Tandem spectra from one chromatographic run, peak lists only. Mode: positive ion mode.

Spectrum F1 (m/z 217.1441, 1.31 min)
176.9830 100
158.0786 31
158.9727 21
159.0808 21
132.9900 19
175.9718 16
114.9835 15
156.0382 14
118.9485 13
90.9476 13

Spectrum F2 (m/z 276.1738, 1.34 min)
129.1020 100
176.9852 76
195.1145 68
100.0749 56
84.0443 40
112.0748 39
258.1434 36
259.1286 30
153.1005 26
147.1175 22

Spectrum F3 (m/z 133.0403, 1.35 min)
87.0254 100
85.0282 21
91.0674 20
88.0284 15
91.8932 8

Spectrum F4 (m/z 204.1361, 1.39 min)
85.0286 100
145.0483 42
144.1021 15
86.0343 9
145.0725 9
100.0741 9
176.9906 7
132.9924 6
102.0543 6
158.1218 6

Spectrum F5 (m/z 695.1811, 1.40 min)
348.0710 100
136.0616 47
349.0723 13
137.0653 4
350.0754 3
348.1357 1
348.0120 1
349.1188 1

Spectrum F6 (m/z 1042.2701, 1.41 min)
348.0708 100
695.1324 25
349.0720 13
696.1317 6
136.0616 5
348.1248 3
350.0667 2
695.1790 2
348.1617 1
350.0622 1

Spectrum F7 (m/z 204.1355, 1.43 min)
85.0270 100
145.0515 68
99.0449 32
100.0802 28
106.0480 22
130.0640 22
84.0836 17
124.0952 16
100.0735 15
132.9924 15

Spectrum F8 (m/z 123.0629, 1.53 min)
80.0494 100
96.0438 17
78.0343 12
81.0530 12
106.0261 6
96.0520 5
105.0422 4
95.0589 2
79.0422 2
115.0114 1

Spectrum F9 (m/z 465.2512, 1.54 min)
233.1141 100
216.0882 19
104.0696 12
233.1398 10
234.1221 8
170.0827 5
198.0763 5
86.0588 4
130.0506 4
235.1139 3

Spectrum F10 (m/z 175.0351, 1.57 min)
111.0072 100
139.0010 48
129.0193 27
140.0077 21
87.0071 18
106.9930 13
125.0063 11
130.0211 7
112.0186 7
128.0848 7

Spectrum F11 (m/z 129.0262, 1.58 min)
110.0608 100
82.0638 80
114.0449 26
111.0615 25
87.0330 20
84.0471 14
78.0585 14

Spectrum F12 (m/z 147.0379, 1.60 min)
87.0068 100
129.0169 36
84.0447 35
84.0752 24
85.0239 22
84.0584 20
118.0670 20
99.0445 20
121.0666 18
141.9804 18

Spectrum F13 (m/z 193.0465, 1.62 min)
129.0173 100
139.0016 84
111.0070 59
114.9999 21
139.0191 16
135.0481 15
130.0256 12
135.0563 11
140.0052 10
157.0121 9

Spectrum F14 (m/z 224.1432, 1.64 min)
165.0553 100
91.0546 56
121.0627 30
166.0578 23
119.0478 20
93.0704 19
149.0226 17
92.0547 10
102.0577 10
84.0429 9

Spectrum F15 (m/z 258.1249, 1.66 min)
84.0443 100
130.0495 54
241.0813 28
176.9847 19
242.0814 11
85.0489 9
131.0543 9
223.0697 8
195.0757 7
147.0783 7

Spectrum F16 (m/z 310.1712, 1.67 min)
121.0759 100
232.1096 89
250.1190 70
238.1192 30
104.0493 25
220.1112 23
233.1100 23
94.0639 18
106.0626 16
93.0541 15

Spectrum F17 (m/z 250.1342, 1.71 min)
121.0757 100
232.1067 53
233.0903 47
130.0473 34
187.0835 33
202.1095 25
233.1097 24
104.0597 20
162.0311 20
89.0401 20

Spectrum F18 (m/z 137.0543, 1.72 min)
119.0353 100
110.0348 88
94.0388 28
111.0386 11
105.0455 8
95.9970 6
90.9462 6
93.0414 6
93.0576 6
108.0413 5

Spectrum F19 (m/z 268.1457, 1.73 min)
121.0759 100
94.0646 71
232.1096 63
122.0600 26
137.0457 24
84.0442 24
130.0503 21
123.0683 21
250.1186 18
233.0927 13

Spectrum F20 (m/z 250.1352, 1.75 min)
121.0755 100
232.1097 43
233.0898 27
187.0859 25
186.1046 16
84.0438 15
104.0481 12
130.0503 11
91.0538 10
122.0807 10

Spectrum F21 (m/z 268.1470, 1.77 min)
121.0763 100
94.0652 74
232.1087 51
122.0597 34
123.0683 28
130.0503 26
84.0445 24
233.0929 13
250.1192 13
122.0787 12

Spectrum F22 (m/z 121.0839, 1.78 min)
104.0496 100
91.0554 34
94.0638 30
106.0644 29
92.0638 20
95.0498 19
96.0463 18
78.0475 13
91.0648 13
93.0561 8

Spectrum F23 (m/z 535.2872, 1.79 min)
268.1297 100
250.1189 94
121.0762 30
232.1087 22
94.0648 14
269.1329 12
251.1217 11
122.0611 6
123.0677 6
130.0491 5

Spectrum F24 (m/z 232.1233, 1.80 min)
186.1016 100
106.0640 46
158.0842 27
187.0868 25
187.1040 22
167.1190 21
198.0778 14
87.0443 13
130.0483 13
168.1212 12

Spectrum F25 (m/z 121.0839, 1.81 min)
91.0537 100
104.0490 73
105.0552 52
93.0578 23
106.0630 22
78.0470 20
92.0601 18
80.0477 17
78.0531 12
94.0630 11

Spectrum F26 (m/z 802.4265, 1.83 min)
268.1287 100
250.1183 85
535.2502 39
269.1312 19
232.1070 14
536.2526 12
251.1215 12
121.0762 10
250.1471 6
130.0510 4

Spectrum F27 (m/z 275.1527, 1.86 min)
238.0709 100
130.0469 59
97.0304 52
176.9846 48
174.9930 39
192.0670 35
84.0443 26
226.0803 26
175.1206 25
148.9904 24

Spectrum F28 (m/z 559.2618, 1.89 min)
250.1184 100
268.1279 98
232.1080 33
121.0765 23
250.1562 13
251.1198 12
94.0667 11
130.0480 11
290.1113 10
268.1617 9

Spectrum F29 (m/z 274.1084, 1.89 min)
130.0493 100
238.0697 100
97.0287 75
176.9832 48
192.0705 43
194.9947 41
142.0494 26
239.0753 22
236.0279 21
154.0501 18

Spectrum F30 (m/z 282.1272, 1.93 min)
219.0759 100
84.0453 90
130.0489 87
137.0466 60
175.0857 56
153.0663 50
136.0383 46
108.0449 45
135.0547 39
264.0961 34

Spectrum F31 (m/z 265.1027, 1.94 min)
121.0746 100
232.1096 35
94.0667 32
130.0492 29
123.0665 27
106.0640 26
233.0902 23
129.0551 20
101.0206 19
176.9792 16

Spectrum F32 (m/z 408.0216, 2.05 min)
207.9650 100
307.9840 72
225.9758 51
308.9957 42
325.9910 39
290.9825 31
190.9632 24
162.9719 21
179.9661 17
289.9724 14

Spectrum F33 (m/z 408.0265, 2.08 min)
207.9671 100
225.9768 59
308.9919 46
179.9717 39
307.9831 37
190.9643 27
290.9773 25
162.9707 22
325.9944 21
175.0885 11

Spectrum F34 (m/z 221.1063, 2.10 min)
130.0648 100
158.0576 91
153.9587 84
103.0541 81
163.0392 54
118.9428 50
136.9507 43
119.0487 42
178.9977 41
175.0883 39

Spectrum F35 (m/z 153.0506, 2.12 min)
110.0343 100
136.0123 11
128.0466 11
153.0545 7
136.0220 5
108.0174 4
111.0373 4
81.0071 3
109.9752 3
111.0260 3

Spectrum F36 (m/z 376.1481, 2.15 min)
247.0858 100
185.0569 51
359.1006 48
358.1121 48
158.0758 48
184.0510 46
314.1188 42
313.0857 39
156.0550 38
313.0904 38

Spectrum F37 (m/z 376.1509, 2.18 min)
247.0807 100
230.0574 56
185.0578 45
157.0661 33
184.0513 30
158.0693 29
143.0604 24
231.0653 23
331.1028 23
332.1287 22

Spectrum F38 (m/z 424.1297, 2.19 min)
295.0583 100
259.0392 63
192.0329 60
349.0696 42
277.0497 30
260.0239 25
156.0140 18
214.0173 17
114.0010 11
186.0185 10

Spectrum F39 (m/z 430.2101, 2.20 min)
266.1133 100
137.0685 30
136.0605 22
203.0809 20
249.0914 18
175.0872 11
232.1054 11
249.0866 11
120.0412 10
249.0949 10

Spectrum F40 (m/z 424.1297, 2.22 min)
295.0603 100
259.0387 68
192.0324 60
349.0702 43
277.0486 37
260.0227 28
214.0161 27
156.0110 19
186.0219 13
114.0024 12

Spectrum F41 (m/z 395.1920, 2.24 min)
359.1523 100
359.1390 78
311.1223 71
216.0918 52
198.0748 45
208.0580 40
377.1553 32
152.0725 30
130.0493 29
323.1271 27

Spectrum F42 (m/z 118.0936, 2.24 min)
88.9355 100
72.9330 28
73.0625 24
79.8841 21
91.0601 21

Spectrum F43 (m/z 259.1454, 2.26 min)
213.1239 100
84.0807 53
195.1137 29
214.1292 12
213.1501 11
196.1143 5
259.1464 4
176.9798 4
159.9684 4
114.0547 4

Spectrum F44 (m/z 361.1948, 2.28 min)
182.0814 100
165.0554 45
136.0759 38
123.0438 25
91.0525 15
343.1620 14
123.0525 11
86.0625 10
129.0686 9
147.0413 9

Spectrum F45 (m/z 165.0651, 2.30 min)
123.0441 100
95.0492 79
119.0479 67
91.0536 44
124.0500 17
120.0518 16
147.0427 13
107.0483 12
96.0532 11
107.0591 9

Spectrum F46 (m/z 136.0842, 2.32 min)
91.0543 100
107.0497 23
119.0489 19
92.0572 11
118.0651 7
117.0569 5
109.0690 4
120.0568 4
91.0797 2
119.0712 2

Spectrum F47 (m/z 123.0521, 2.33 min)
95.0491 100
105.0442 26
77.0429 19
103.0539 11
123.0541 11
121.0632 7
94.0422 6
91.0528 6
96.0450 5
92.9838 3

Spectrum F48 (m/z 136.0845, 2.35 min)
91.0545 100
107.0490 21
119.0483 17
92.0594 5
118.0688 5
119.0701 3
109.0680 2
120.0513 2
90.0479 2
92.0671 2

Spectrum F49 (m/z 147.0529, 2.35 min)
119.0501 100
91.0562 64
92.0581 31
119.0620 23
84.0453 12
120.0768 12
120.0966 11
103.0530 10
120.0547 10
138.9668 10

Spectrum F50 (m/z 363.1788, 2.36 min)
182.0814 100
165.0544 75
136.0753 64
123.0445 29
119.0494 19
147.0436 14
91.0542 13
183.0848 9
166.0568 6
137.0784 6

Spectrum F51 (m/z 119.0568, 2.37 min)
91.0547 100
103.0514 19
89.0568 9
89.0380 8
117.0562 8
88.9312 8
92.0576 7
114.9622 6
90.8995 5

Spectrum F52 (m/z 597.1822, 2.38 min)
417.0763 100
418.0786 24
371.0766 14
372.0779 14
208.0026 11
212.9841 10
416.0951 9
342.0184 9
254.0231 9
353.0524 9

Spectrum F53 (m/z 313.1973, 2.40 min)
182.0806 100
136.0764 98
165.0550 94
132.1028 52
123.0432 45
91.0545 35
119.0502 31
147.0447 28
86.0966 20
95.0496 18

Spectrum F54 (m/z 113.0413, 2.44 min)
96.0101 100
113.0417 19
97.0076 14
74.0907 3

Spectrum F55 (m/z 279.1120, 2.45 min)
176.9836 100
149.0247 61
153.9546 44
135.9443 24
148.9901 17
194.9940 15
158.9746 15
136.9543 14
203.0036 14
84.0452 13

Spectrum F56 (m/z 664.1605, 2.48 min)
136.0627 100
524.0577 71
542.0715 61
428.0368 51
232.0829 41
348.0643 37
250.0959 21
429.0360 21
136.0854 13
424.1041 13

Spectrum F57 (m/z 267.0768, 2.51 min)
121.0742 100
123.0691 52
121.0531 47
210.0926 41
147.0910 32
175.0834 30
250.1149 29
184.0595 28
105.0753 28
114.9622 28

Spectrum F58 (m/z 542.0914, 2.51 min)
256.9870 100
243.9767 63
411.0257 47
295.9838 42
317.0023 42
428.0389 41
317.0083 38
257.9897 37
334.0085 35
370.0127 34

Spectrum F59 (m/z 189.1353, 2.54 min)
84.0452 100
130.0454 46
130.0523 42
172.0980 37
153.0182 10
131.9335 10
149.0469 10
88.0442 8
167.0135 8
130.0867 7

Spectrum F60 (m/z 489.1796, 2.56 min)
113.0340 100
245.0802 41
182.0440 20
246.0823 15
350.0654 9
239.9955 9
275.9473 8
368.0690 8
385.9584 8
387.9911 8

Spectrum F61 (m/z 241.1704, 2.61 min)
110.0592 100
130.0485 50
188.9249 31
84.0423 30
222.0799 26
136.9565 20
188.9872 20
111.0647 18
137.0587 18
132.9571 17

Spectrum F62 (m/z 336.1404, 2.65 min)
161.0679 100
190.0487 45
162.0575 35
162.0740 28
145.0548 26
146.0574 26
116.0505 23
150.9555 23
109.0557 18
181.0785 18

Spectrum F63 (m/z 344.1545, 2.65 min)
326.1231 100
308.1175 84
280.1185 61
182.0808 40
123.0441 33
280.1330 31
91.0498 26
165.0528 26
262.1033 23
326.1631 22

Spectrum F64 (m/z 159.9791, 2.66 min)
93.0580 100
144.0771 52
143.0568 20
88.9341 19
109.0701 19
102.0608 18
136.9735 17
84.0443 17
93.0665 16
156.9632 16

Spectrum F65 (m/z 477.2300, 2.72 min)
239.1037 100
110.0602 34
130.0502 16
222.0756 14
240.1042 12
84.0448 9
193.0983 5
239.1340 4
111.0622 2
221.0937 2

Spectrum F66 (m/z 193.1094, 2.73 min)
135.0442 100
107.0483 68
136.0451 49
110.0555 38
107.0602 26
138.0695 25
84.0462 24
129.0186 23
145.0650 23
134.1016 21

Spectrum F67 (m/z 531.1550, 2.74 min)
440.1098 100
239.1006 99
267.0360 85
110.0591 67
175.0887 67
513.1080 64
422.0721 63
422.0919 49
399.0889 46
308.0434 45

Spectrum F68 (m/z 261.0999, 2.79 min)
153.9533 100
243.0718 53
176.9821 45
159.9744 42
161.0098 30
148.9871 29
203.0069 28
162.9665 28
118.9436 27
147.0965 27

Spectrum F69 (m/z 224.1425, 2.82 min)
165.0552 100
91.0544 73
121.0631 44
93.0689 41
162.0576 39
152.0604 29
162.0496 28
143.0332 26
199.0719 26
94.0689 25

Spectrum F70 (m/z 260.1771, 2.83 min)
159.9700 100
176.9850 85
153.9561 73
147.0783 64
162.9703 62
86.0988 60
130.0492 50
154.9623 49
219.0258 48
185.9847 48

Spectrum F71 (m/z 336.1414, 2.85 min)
190.0491 100
161.0715 74
146.0594 53
273.0853 44
207.0762 41
84.0482 31
116.0498 31
130.0521 27
90.0455 24
145.0502 23

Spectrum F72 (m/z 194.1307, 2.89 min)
135.0452 100
107.0526 42
135.0748 26
110.0603 21
150.9480 17
78.0423 15
172.0884 15
114.9950 12
98.0871 7

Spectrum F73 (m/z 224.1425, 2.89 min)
121.0649 100
93.0702 77
165.0542 63
91.0541 40
165.0705 27
149.0274 18
106.0709 12
179.8800 12
103.0530 11
106.0583 11

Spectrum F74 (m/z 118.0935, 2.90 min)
108.0254 100
96.0090 57

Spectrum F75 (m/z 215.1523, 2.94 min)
132.9982 100
176.9891 89
148.9899 42
116.9759 41
93.0340 33
148.9740 33
118.9369 31
172.9771 31
113.0921 28
100.0756 26

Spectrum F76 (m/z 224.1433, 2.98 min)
165.0535 100
121.0650 64
93.0704 45
91.0538 43
95.0491 21
178.1227 19
119.0466 18
165.0823 18
92.0653 17
162.0575 11

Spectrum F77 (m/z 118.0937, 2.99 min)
98.9836 100

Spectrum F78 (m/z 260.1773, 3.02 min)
114.0917 100
197.1283 81
131.1195 66
84.0424 44
130.0489 36
198.1281 33
176.9823 32
243.1274 32
155.1190 30
159.9690 29

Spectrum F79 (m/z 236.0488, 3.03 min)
176.9847 100
125.0045 77
194.9950 65
106.9909 54
118.0819 54
125.9607 35
153.0115 33
148.9919 32
193.0268 28
78.9994 23

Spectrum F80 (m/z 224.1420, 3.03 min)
165.0560 100
93.0699 78
91.0555 66
121.0629 22
119.0476 17
166.0574 15
163.0431 10
166.0988 10
166.1166 10
148.0822 9

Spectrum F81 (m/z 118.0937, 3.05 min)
118.0960 100
102.0531 75
94.0734 18

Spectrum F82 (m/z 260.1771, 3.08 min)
114.0914 100
131.1182 100
197.1272 62
243.1353 46
84.0443 28
138.0909 26
159.9720 22
155.1176 21
176.9860 16
130.0502 15

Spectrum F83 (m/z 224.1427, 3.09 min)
165.0554 100
93.0704 98
91.0547 71
224.1432 47
166.0609 47
121.0632 38
149.0244 27
93.0816 25
119.0512 23
120.0547 23

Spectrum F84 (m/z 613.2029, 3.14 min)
231.0424 100
484.1147 71
177.0337 45
355.0733 42
235.0197 28
232.0419 18
595.1543 16
486.1204 13
485.1230 12
233.0399 11

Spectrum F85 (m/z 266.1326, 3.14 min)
84.0439 100
92.0481 81
203.0818 78
137.0714 77
175.0860 76
130.0492 71
147.0896 44
92.0585 37
120.0437 26
103.0544 18

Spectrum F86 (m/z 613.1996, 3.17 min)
231.0445 100
484.1151 90
177.0322 52
355.0714 36
235.0223 33
179.0504 16
162.0229 13
613.2082 13
485.1184 12
131.0462 11

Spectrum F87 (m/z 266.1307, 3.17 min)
137.0709 100
175.0869 96
92.0488 69
120.0437 59
84.0449 58
203.0800 33
130.0498 27
147.0901 25
248.1041 22
249.0855 16

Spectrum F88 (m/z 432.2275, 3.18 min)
250.1187 100
121.0759 50
232.1081 37
251.1229 19
250.1454 16
233.0919 9
232.1292 8
430.1849 6
106.0647 6
266.1092 5

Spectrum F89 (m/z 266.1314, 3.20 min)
137.0710 100
175.0869 68
92.0491 63
84.0442 60
130.0503 41
203.0830 39
120.0441 34
121.0518 22
147.0915 21
130.0653 16

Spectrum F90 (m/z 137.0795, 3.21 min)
92.0502 100
121.0569 28
108.0542 27
94.0645 21
107.0475 16
108.0652 15
120.0429 13
96.9940 11
110.9438 7
108.1336 6

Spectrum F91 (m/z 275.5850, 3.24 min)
176.9835 100
203.0078 26
174.9884 25
100.9677 23
148.9871 18
194.9972 16
136.9501 14
132.9962 13
205.0114 11
258.1355 11

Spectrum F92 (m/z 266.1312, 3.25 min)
137.0708 100
175.0861 64
84.0448 59
92.0497 48
203.0820 39
120.0444 35
130.0499 31
121.0511 26
147.0921 17
248.1031 15

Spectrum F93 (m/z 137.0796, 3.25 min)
92.0498 100
93.0561 28
120.0446 27
108.0652 12
79.0639 11
96.0375 11
94.0392 10
95.0693 10
108.0508 9
110.0715 9

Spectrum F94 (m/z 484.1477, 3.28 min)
266.1113 100
266.1306 35
158.0640 22
273.0180 19
134.0590 17
162.9962 17
203.0882 17
416.7998 17
355.1331 16
112.0397 14

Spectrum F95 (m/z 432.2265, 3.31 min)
250.1188 100
121.0759 44
232.1075 21
250.1421 8
187.0873 7
104.0473 7
233.0935 6
159.0931 5
183.0847 3
130.0484 3

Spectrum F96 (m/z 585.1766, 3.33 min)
266.1185 100
338.0421 53
567.1277 52
449.0784 48
130.0448 29
137.0706 27
347.0204 22
402.0576 22
121.0497 21
239.0100 21

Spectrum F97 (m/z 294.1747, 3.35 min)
276.1424 100
230.1391 86
258.1347 61
277.1382 15
212.1293 14
259.1435 14
132.0996 14
161.0656 12
88.0374 12
248.1458 11

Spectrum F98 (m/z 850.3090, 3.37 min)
585.1342 100
584.1266 63
266.1158 57
338.0436 42
284.0244 20
284.0437 19
449.0774 14
586.1503 13
267.1326 13
585.1873 12

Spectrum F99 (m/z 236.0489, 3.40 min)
176.9850 100
106.9897 41
194.9950 38
132.9928 31
153.9581 27
116.0645 23
134.9912 21
125.0093 20
86.0575 19
177.0150 19

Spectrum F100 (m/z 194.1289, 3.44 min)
135.0423 100
107.0469 40
136.0843 12
112.0769 12
83.0522 11
164.1239 11
136.0515 11
89.0409 10
129.0638 10
168.9380 10
